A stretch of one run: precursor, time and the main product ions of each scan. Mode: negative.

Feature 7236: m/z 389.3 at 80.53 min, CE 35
strong (>30%): 371.4
medium (5-30%): 219.2 343.2 372.3 373.4
weak (<5%): 171.2 325.5 335.4

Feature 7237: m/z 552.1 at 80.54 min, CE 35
strong (>30%): 221.9 456.3 516.2
medium (5-30%): 203.9 220.0 454.3 460.5 514.2 534.6 552.4

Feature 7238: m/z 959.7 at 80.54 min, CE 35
strong (>30%): 875.2 912.8 922.6 926.0
medium (5-30%): 702.9 855.2 862.9 895.1 899.5 940.2

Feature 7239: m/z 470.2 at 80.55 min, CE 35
strong (>30%): 426.3 434.1 451.4
medium (5-30%): 379.9 402.0 424.3 425.3 432.6 435.2 452.2

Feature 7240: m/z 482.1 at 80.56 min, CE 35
strong (>30%): 435.6 436.2 446.3 463.4 464.3
medium (5-30%): 438.3 444.2 449.4 455.7 465.1

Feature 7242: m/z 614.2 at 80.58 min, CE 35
strong (>30%): 516.4 556.3 568.3 569.6 576.4 586.5 595.4 596.4
medium (5-30%): 517.5 567.0

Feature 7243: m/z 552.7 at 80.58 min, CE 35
strong (>30%): 221.9 456.3 516.1
medium (5-30%): 203.9 219.9 454.0 506.3 507.1 534.4 553.0

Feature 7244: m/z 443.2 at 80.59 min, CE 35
strong (>30%): 355.2 389.3 397.2 398.5 424.7 425.4
medium (5-30%): 335.5 353.6 387.3 399.7

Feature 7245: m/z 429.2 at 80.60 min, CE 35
strong (>30%): 339.4 411.4
medium (5-30%): 281.5 307.2 341.4 343.1 344.2 355.4 383.4 393.0

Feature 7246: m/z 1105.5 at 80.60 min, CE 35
strong (>30%): 774.8 962.7
medium (5-30%): 795.6 927.2 939.1 1064.0

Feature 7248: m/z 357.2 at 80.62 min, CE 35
strong (>30%): 339.3
medium (5-30%): 285.4 323.3 341.3
weak (<5%): 215.1 229.2 269.2 271.3 299.4 311.3

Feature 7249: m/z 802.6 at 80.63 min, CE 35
strong (>30%): 742.6
medium (5-30%): 756.5 766.6 779.5 784.0
weak (<5%): 443.5 587.9 696.6 719.4 774.3

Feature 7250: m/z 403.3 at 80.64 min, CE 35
strong (>30%): 340.4 357.7 358.3 386.0
medium (5-30%): 214.1 319.3 332.1 360.7 376.9 388.7

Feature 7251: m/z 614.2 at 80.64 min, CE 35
strong (>30%): 568.4 570.2 591.6 596.3
medium (5-30%): 433.5 439.7 487.5 517.4 582.6 597.6

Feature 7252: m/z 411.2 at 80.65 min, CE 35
strong (>30%): 339.4 357.3 367.2 392.6
medium (5-30%): 227.1 299.2 305.1 319.3 393.5 395.3

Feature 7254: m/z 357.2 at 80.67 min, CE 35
strong (>30%): 339.3
medium (5-30%): 271.1 297.3 313.3 323.3 341.4
weak (<5%): 229.2 259.3 273.2 285.4

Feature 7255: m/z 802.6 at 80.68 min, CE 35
strong (>30%): 742.6
medium (5-30%): 756.2
weak (<5%): 750.7 793.5

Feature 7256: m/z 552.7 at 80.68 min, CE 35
strong (>30%): 221.9 456.2
medium (5-30%): 203.8 457.1 508.4 514.4 515.2 516.3 535.5 552.7

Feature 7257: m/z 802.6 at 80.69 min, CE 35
strong (>30%): 743.7
medium (5-30%): 472.6 742.6 757.7 785.2 785.8
weak (<5%): 458.3 554.2 711.0 719.9

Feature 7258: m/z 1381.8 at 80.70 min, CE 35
strong (>30%): 1382.2
medium (5-30%): 1058.9 1337.0 1338.1

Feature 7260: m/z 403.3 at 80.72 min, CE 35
strong (>30%): 341.4 359.2
medium (5-30%): 387.4
weak (<5%): 368.8

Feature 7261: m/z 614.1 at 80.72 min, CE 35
strong (>30%): 441.2 501.6 567.5 576.2 596.0
medium (5-30%): 517.5 530.8 549.0 577.7 597.4

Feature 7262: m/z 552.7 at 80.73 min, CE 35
strong (>30%): 221.9 456.3
medium (5-30%): 203.7 219.9 457.2 467.1 484.3 516.2 534.3 535.1

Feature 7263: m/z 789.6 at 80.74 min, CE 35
strong (>30%): 458.4 459.6 506.7 543.5 683.3 715.7 725.2 744.7 771.2 789.7

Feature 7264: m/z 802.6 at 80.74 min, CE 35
strong (>30%): 742.5 743.5
medium (5-30%): 345.1 469.6 506.5 732.0 756.9 758.0 765.5 785.5

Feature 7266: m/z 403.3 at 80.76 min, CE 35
strong (>30%): 339.3 357.2 385.1
medium (5-30%): 387.5
weak (<5%): 227.0 321.3 386.0

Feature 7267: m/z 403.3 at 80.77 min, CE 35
strong (>30%): 341.4 359.3 387.2
weak (<5%): 337.2 361.1

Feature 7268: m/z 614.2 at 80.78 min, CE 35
strong (>30%): 455.3 572.3 577.5 578.2 595.5 596.2 597.2
medium (5-30%): 303.4 327.3 329.4

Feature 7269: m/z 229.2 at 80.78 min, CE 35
strong (>30%): 183.1 208.9 211.2 212.3
medium (5-30%): 157.1 167.2 181.0 186.0 187.1 199.2

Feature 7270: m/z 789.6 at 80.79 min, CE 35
strong (>30%): 459.5 721.0 743.7 759.1 769.1 772.9
medium (5-30%): 403.1 745.5 757.9 771.6

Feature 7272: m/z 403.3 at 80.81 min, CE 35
strong (>30%): 339.4 357.2 385.4
medium (5-30%): 355.9 359.3 387.4 397.1
weak (<5%): 358.0

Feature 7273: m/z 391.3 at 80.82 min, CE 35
strong (>30%): 345.2
medium (5-30%): 327.4 337.2 347.1 373.2
weak (<5%): 309.4 355.6 356.3

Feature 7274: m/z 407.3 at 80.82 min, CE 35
strong (>30%): 389.3
medium (5-30%): 311.1 329.4 343.3 361.1

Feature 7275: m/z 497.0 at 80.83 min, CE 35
strong (>30%): 195.0 450.7 452.9 458.2 478.9
medium (5-30%): 353.2 451.9 460.2 461.3 479.5

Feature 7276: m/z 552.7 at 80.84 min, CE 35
strong (>30%): 221.9 456.2 457.4 516.3
medium (5-30%): 203.8 219.8 506.2 508.1 534.6 552.8

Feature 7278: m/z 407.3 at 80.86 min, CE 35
strong (>30%): 389.4
medium (5-30%): 311.0 343.3 361.2
weak (<5%): 329.3

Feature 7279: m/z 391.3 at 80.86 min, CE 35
strong (>30%): 345.3 373.2
medium (5-30%): 299.4 327.3 337.3
weak (<5%): 313.0 374.6

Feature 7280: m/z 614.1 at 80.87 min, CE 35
strong (>30%): 430.1 529.4 551.2 568.1 570.3 572.2 578.5 591.2 595.8 596.6

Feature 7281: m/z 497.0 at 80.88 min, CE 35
strong (>30%): 195.0 332.8 458.3 478.4 479.2
medium (5-30%): 270.9 438.2 452.4 468.9 496.7

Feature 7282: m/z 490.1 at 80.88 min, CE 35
strong (>30%): 454.2
weak (<5%): 281.2 443.8 445.8 471.6

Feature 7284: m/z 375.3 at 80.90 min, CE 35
strong (>30%): 355.1 357.4
medium (5-30%): 284.8 313.3 329.4 339.2 343.4 359.1
weak (<5%): 253.2 331.3

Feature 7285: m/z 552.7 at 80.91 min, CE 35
strong (>30%): 221.9 456.3 506.3
medium (5-30%): 454.3 455.4 457.4 514.2 516.1 517.4 534.5

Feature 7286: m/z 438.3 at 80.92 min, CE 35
strong (>30%): 318.5 323.4 331.0 332.6 349.2 352.3 370.1 402.3 421.1
medium (5-30%): 334.2

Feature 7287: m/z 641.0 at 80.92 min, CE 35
strong (>30%): 623.0
medium (5-30%): 296.4 359.3 494.5 527.4 544.6 545.4 583.7 595.0 640.9

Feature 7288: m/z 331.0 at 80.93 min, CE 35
strong (>30%): 313.3
medium (5-30%): 285.1

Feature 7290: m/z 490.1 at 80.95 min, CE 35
strong (>30%): 454.3
medium (5-30%): 471.4
weak (<5%): 444.1

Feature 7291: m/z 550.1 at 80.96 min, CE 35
strong (>30%): 219.9 454.3
medium (5-30%): 201.8 242.9 504.0 514.3 531.5 535.6 541.6
weak (<5%): 523.2

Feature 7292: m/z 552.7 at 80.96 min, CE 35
strong (>30%): 221.9 456.2
medium (5-30%): 203.8 457.1 506.4 507.2 514.1 516.3 534.3 535.1

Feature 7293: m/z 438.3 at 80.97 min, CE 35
strong (>30%): 331.3 349.4 391.3 399.4 403.1 419.4 420.1 421.2
medium (5-30%): 358.4 416.9

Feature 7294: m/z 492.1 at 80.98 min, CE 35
strong (>30%): 454.3 456.3
medium (5-30%): 445.3 453.6 455.2 474.2
weak (<5%): 446.3 447.5

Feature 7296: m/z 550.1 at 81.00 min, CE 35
strong (>30%): 219.9 454.2 514.4
medium (5-30%): 201.8 505.5 506.4 532.5
weak (<5%): 452.4 531.8

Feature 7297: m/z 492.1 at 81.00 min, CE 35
strong (>30%): 454.3 455.3 456.3
medium (5-30%): 445.4 446.6 473.8

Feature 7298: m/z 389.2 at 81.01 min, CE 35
strong (>30%): 371.3
medium (5-30%): 205.0 343.2 372.4 373.3
weak (<5%): 298.7 345.0

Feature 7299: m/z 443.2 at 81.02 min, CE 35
strong (>30%): 381.6 387.5 397.2 399.5 407.2 425.2 427.4
medium (5-30%): 268.8 389.5 426.1

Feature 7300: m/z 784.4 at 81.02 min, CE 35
strong (>30%): 454.3 455.4
medium (5-30%): 739.4 748.5 749.5 753.0 767.4 779.8
weak (<5%): 500.4 780.7

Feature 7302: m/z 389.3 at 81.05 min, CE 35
strong (>30%): 371.3
medium (5-30%): 343.3 372.3 373.4
weak (<5%): 171.3 353.4

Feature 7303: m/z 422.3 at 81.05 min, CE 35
strong (>30%): 326.3 340.4 358.3 404.1
medium (5-30%): 306.4 342.6 375.4 376.1 376.9 385.8

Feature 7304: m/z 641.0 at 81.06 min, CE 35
strong (>30%): 623.0
medium (5-30%): 390.6 545.5 553.4 572.1 573.4 594.2 595.6 596.8 621.9

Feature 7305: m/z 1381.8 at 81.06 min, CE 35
strong (>30%): 1363.7
medium (5-30%): 1316.6

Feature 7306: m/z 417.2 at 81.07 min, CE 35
strong (>30%): 353.2 371.2 399.2
medium (5-30%): 221.1 327.3 335.4 372.1 373.0 379.3 400.4

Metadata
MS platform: LTQ-FT (Thermo Fisher Scientific)
Sample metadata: blank or medium control
Project: LC-MS analysis of parsley
